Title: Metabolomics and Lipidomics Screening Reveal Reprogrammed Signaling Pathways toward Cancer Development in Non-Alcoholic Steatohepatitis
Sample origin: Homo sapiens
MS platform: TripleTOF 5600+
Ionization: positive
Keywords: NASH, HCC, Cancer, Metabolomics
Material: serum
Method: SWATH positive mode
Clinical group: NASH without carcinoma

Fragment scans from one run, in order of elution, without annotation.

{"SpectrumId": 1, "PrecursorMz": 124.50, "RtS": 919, "MZ": [55.054, 58.063, 59.047, 59.070, 65.037, 73.063, 79.052, 80.046, 91.053, 103.057, 114.086, 118.083, 121.026, 122.093], "abundance": [17, 97, 45, 26, 41, 19, 17, 12, 26, 14, 16, 100, 21, 12]}

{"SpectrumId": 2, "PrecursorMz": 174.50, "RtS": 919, "MZ": [93.069, 102.094, 103.043, 105.070, 107.080, 112.898, 130.067, 133.066, 135.047, 135.108, 149.025, 158.095, 158.155, 163.041], "abundance": [25, 23, 17, 24, 20, 17, 18, 24, 52, 24, 78, 18, 100, 19]}

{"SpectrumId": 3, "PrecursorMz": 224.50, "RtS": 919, "MZ": [77.039, 91.054, 93.070, 119.085, 140.999, 149.025, 159.065, 160.085, 165.057, 177.131, 205.158, 214.092, 214.253, 220.182], "abundance": [31, 29, 25, 20, 36, 100, 21, 22, 38, 23, 90, 23, 40, 48]}

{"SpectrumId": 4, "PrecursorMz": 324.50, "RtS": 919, "MZ": [98.984, 133.098, 174.991, 176.989, 237.111, 251.001, 252.998, 277.213, 295.228, 307.245, 311.216, 312.325, 314.342, 317.112], "abundance": [100, 19, 68, 21, 18, 33, 25, 55, 27, 21, 20, 66, 37, 18]}

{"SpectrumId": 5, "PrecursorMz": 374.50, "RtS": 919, "MZ": [105.068, 112.896, 119.048, 149.023, 338.270, 341.091, 351.190, 352.207, 353.200, 357.280, 365.168, 367.195, 369.255, 370.285], "abundance": [97, 17, 21, 43, 19, 19, 100, 31, 41, 30, 18, 49, 26, 18]}

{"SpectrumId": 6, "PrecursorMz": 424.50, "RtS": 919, "MZ": [105.069, 121.065, 184.073, 185.116, 267.125, 357.281, 387.182, 388.181, 409.164, 409.249, 410.169, 415.291, 419.240, 421.246], "abundance": [19, 18, 32, 36, 22, 16, 44, 14, 100, 16, 21, 15, 19, 19]}

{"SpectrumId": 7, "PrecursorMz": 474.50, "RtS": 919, "MZ": [147.065, 184.074, 221.085, 341.018, 429.087, 445.122, 451.237, 455.273, 458.351, 460.301, 463.250, 467.295, 468.312, 469.307], "abundance": [9, 100, 12, 26, 15, 23, 11, 20, 9, 10, 8, 12, 72, 37]}

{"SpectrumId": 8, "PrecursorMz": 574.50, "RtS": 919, "MZ": [347.295, 355.316, 365.304, 381.318, 386.325, 551.262, 557.292, 559.346, 563.329, 564.336, 565.291, 569.207, 569.297, 571.326], "abundance": [62, 56, 100, 57, 55, 85, 74, 62, 81, 78, 59, 63, 83, 68]}

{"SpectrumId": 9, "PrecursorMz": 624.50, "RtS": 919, "MZ": [355.072, 377.305, 601.308, 606.361, 607.347, 610.186, 611.185, 611.330, 612.186, 613.326, 614.318, 615.318, 616.319, 617.320], "abundance": [49, 31, 35, 32, 33, 100, 69, 28, 49, 68, 33, 81, 31, 30]}

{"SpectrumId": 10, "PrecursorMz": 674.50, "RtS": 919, "MZ": [429.092, 459.343, 481.135, 517.331, 651.366, 652.376, 654.393, 657.342, 659.345, 661.385, 664.396, 665.268, 668.392, 669.252], "abundance": [31, 86, 29, 34, 100, 56, 34, 43, 40, 56, 32, 45, 32, 32]}

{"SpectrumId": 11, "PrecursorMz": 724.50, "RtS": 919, "MZ": [409.159, 425.136, 701.362, 704.421, 705.402, 707.342, 708.429, 709.362, 710.440, 713.349, 717.352, 718.350, 721.394, 722.432], "abundance": [46, 46, 66, 53, 75, 80, 69, 48, 68, 46, 100, 63, 58, 57]}

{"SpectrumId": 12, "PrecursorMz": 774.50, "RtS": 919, "MZ": [184.072, 409.160, 753.352, 755.374, 756.386, 758.222, 758.565, 759.217, 759.380, 759.574, 760.217, 760.580, 763.390, 772.534], "abundance": [47, 48, 19, 35, 21, 28, 100, 23, 26, 32, 24, 31, 25, 38]}

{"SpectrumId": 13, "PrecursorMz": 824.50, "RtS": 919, "MZ": [425.133, 801.372, 801.519, 803.357, 804.440, 804.493, 807.377, 809.422, 814.530, 815.498, 816.566, 817.555, 820.526, 821.534], "abundance": [100, 46, 27, 23, 24, 23, 27, 34, 24, 34, 35, 31, 29, 24]}

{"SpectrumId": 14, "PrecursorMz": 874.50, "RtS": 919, "MZ": [416.209, 676.412, 851.473, 852.963, 854.431, 855.474, 856.548, 857.557, 859.568, 860.592, 861.474, 861.599, 865.480, 867.461], "abundance": [80, 49, 49, 60, 81, 66, 60, 44, 54, 100, 59, 49, 65, 72]}

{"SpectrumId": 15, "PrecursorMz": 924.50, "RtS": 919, "MZ": [120.080, 248.124, 416.215, 417.213, 506.262, 702.346, 703.341, 904.620, 905.417, 908.516, 909.575, 914.454, 917.389, 921.996], "abundance": [45, 38, 70, 47, 37, 58, 45, 64, 49, 42, 54, 51, 38, 100]}

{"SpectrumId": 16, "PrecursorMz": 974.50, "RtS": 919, "MZ": [120.080, 248.126, 398.195, 416.215, 702.345, 815.447, 854.393, 915.473, 960.243, 963.526, 969.094, 969.234, 970.585, 970.719], "abundance": [50, 39, 36, 100, 56, 31, 29, 28, 32, 31, 30, 29, 32, 31]}

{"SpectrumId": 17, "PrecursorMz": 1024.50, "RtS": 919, "MZ": [288.152, 398.199, 416.210, 556.267, 702.337, 944.486, 1005.140, 1005.239, 1006.540, 1013.587, 1019.145, 1019.483, 1020.561, 1022.433], "abundance": [32, 32, 100, 32, 64, 52, 36, 31, 32, 46, 46, 52, 32, 31]}

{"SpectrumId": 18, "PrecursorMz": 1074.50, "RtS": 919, "MZ": [120.079, 248.122, 288.154, 416.212, 417.218, 684.319, 702.326, 1048.467, 1052.353, 1052.655, 1055.605, 1068.272, 1070.437, 1070.989], "abundance": [24, 19, 28, 100, 19, 24, 27, 24, 23, 31, 30, 19, 21, 19]}

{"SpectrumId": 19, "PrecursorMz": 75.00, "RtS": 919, "MZ": [53.002, 53.039, 54.042, 57.034, 58.030, 58.066, 59.049, 60.053, 60.079, 61.035, 69.044, 70.065], "abundance": [11, 7, 3, 2, 4, 6, 100, 7, 11, 8, 15, 3]}

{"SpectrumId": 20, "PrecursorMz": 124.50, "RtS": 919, "MZ": [58.065, 59.048, 59.072, 65.039, 72.080, 77.039, 78.038, 108.084, 114.087, 117.060, 118.085, 119.084, 121.030, 122.096], "abundance": [54, 41, 19, 15, 17, 11, 9, 11, 12, 13, 100, 9, 23, 15]}

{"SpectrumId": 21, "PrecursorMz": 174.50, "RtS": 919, "MZ": [81.067, 84.959, 91.055, 93.067, 112.893, 117.068, 133.066, 135.044, 146.077, 149.024, 157.088, 158.092, 158.155, 165.111], "abundance": [29, 35, 33, 32, 34, 30, 39, 74, 27, 95, 36, 28, 100, 31]}

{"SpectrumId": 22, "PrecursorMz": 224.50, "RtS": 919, "MZ": [93.067, 129.068, 145.098, 149.021, 159.064, 165.052, 177.051, 205.157, 209.158, 211.166, 214.090, 214.248, 217.107, 222.110], "abundance": [28, 24, 22, 100, 43, 33, 24, 60, 22, 19, 19, 58, 23, 22]}

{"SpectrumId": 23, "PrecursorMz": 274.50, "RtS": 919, "MZ": [57.069, 121.027, 144.173, 149.021, 150.025, 151.075, 201.045, 205.081, 237.181, 239.145, 255.187, 256.298, 257.298, 270.280], "abundance": [3, 4, 3, 100, 16, 3, 8, 8, 2, 3, 3, 23, 5, 2]}

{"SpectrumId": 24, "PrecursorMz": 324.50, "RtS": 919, "MZ": [98.983, 174.992, 176.988, 209.110, 251.000, 252.997, 277.217, 295.229, 301.137, 307.247, 312.324, 314.341, 317.117, 320.294], "abundance": [100, 64, 21, 22, 36, 24, 49, 23, 21, 22, 75, 60, 25, 23]}

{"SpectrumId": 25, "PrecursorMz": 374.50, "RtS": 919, "MZ": [105.069, 119.049, 121.064, 149.023, 351.193, 352.203, 353.206, 354.241, 357.276, 358.292, 365.179, 367.197, 369.258, 370.298], "abundance": [100, 17, 25, 53, 87, 24, 49, 28, 27, 16, 25, 38, 27, 16]}

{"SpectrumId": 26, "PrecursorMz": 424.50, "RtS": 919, "MZ": [105.069, 121.066, 184.075, 267.123, 363.285, 387.185, 388.189, 401.289, 407.239, 409.163, 410.168, 415.267, 419.241, 421.237], "abundance": [20, 17, 21, 17, 9, 43, 14, 8, 16, 100, 41, 9, 9, 18]}

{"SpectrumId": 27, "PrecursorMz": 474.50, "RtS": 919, "MZ": [184.072, 341.017, 429.086, 430.088, 445.115, 446.126, 455.277, 458.342, 459.186, 463.247, 465.276, 467.238, 468.308, 469.310], "abundance": [100, 21, 11, 8, 18, 8, 13, 8, 15, 9, 12, 9, 66, 28]}

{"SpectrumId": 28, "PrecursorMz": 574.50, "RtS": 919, "MZ": [347.293, 365.308, 401.324, 551.317, 553.276, 555.274, 557.325, 559.304, 561.341, 563.336, 566.367, 569.287, 571.287, 572.275], "abundance": [52, 77, 62, 50, 87, 54, 93, 90, 60, 100, 65, 70, 60, 50]}

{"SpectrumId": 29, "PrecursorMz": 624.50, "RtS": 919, "MZ": [355.069, 377.307, 413.327, 601.317, 603.318, 607.353, 610.187, 611.189, 611.321, 612.178, 613.322, 615.317, 616.328, 617.330], "abundance": [76, 31, 30, 46, 40, 36, 100, 80, 31, 65, 96, 85, 27, 34]}

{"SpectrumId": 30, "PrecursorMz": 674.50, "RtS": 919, "MZ": [280.263, 355.071, 425.346, 429.092, 441.338, 459.346, 467.341, 481.130, 515.332, 651.377, 652.371, 655.372, 657.353, 659.345], "abundance": [60, 38, 37, 57, 50, 74, 47, 39, 36, 100, 74, 50, 60, 68]}
